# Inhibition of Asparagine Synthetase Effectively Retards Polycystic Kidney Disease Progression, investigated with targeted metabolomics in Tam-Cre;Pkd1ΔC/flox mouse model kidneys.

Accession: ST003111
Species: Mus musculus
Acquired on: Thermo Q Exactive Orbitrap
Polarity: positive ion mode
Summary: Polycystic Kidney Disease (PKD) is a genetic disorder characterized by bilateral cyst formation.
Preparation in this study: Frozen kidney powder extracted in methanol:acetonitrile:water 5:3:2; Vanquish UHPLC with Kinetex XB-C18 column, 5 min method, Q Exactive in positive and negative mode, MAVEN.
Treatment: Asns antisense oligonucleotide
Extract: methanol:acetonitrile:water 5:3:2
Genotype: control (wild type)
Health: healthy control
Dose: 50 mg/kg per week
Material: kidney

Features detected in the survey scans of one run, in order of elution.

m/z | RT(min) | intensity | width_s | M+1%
398.226 | 2.35 | 9.6e4 | 12 | -
529.881 | 2.35 | 9.1e4 | 3 | -
717.801 | 2.35 | 7.9e4 | 2 | -
181.108 | 2.35 | 7.2e4 | 2 | -
411.234 | 2.35 | 6.1e4 | 1 | -
128.118 | 2.36 | 1.2e6 | 4 | -
126.103 | 2.36 | 1.1e6 | 4 | -
112.087 | 2.36 | 7.0e5 | 4 | -
78.722 | 2.36 | 5.7e5 | 1 | -
729.419 | 2.36 | 4.1e5 | 1 | 42
484.384 | 2.36 | 3.7e5 | 2 | 31
200.201 | 2.36 | 3.5e5 | 1 | -
138.103 | 2.36 | 2.9e5 | 5 | -
554.288 | 2.36 | 2.5e5 | 2 | 34
131.082 | 2.36 | 2.4e5 | 3 | -
78.833 | 2.36 | 2.3e5 | 1 | -
140.118 | 2.36 | 2.2e5 | 2 | -
101.108 | 2.36 | 1.7e5 | 5 | -
527.403 | 2.36 | 1.7e5 | 4 | 74
286.310 | 2.36 | 1.6e5 | 7 | -
142.097 | 2.36 | 1.5e5 | 2 | -
489.340 | 2.36 | 9.0e4 | 1 | -
702.791 | 2.36 | 8.5e4 | 2 | -
687.132 | 2.36 | 7.8e4 | 2 | -
745.165 | 2.36 | 7.8e4 | 2 | 89
139.098 | 2.36 | 7.6e4 | 2 | -
433.265 | 2.36 | 6.2e4 | 7 | -
206.140 | 2.36 | 5.6e4 | 2 | -
440.358 | 2.36 | 1.2e6 | 2 | 23
73.830 | 2.36 | 9.2e5 | 1 | -
417.345 | 2.36 | 4.3e5 | 1 | 25
73.941 | 2.36 | 3.4e5 | 1 | -
300.290 | 2.36 | 1.5e5 | 2 | -
686.463 | 2.36 | 1.5e5 | 1 | 119
204.138 | 2.36 | 1.4e5 | 1 | -
671.788 | 2.36 | 1.4e5 | 2 | 85
468.389 | 2.36 | 9.7e4 | 4 | -
467.102 | 2.36 | 8.5e4 | 5 | -
816.586 | 2.36 | 5.8e4 | 2 | -
162.104 | 2.37 | 4.9e5 | 2 | -
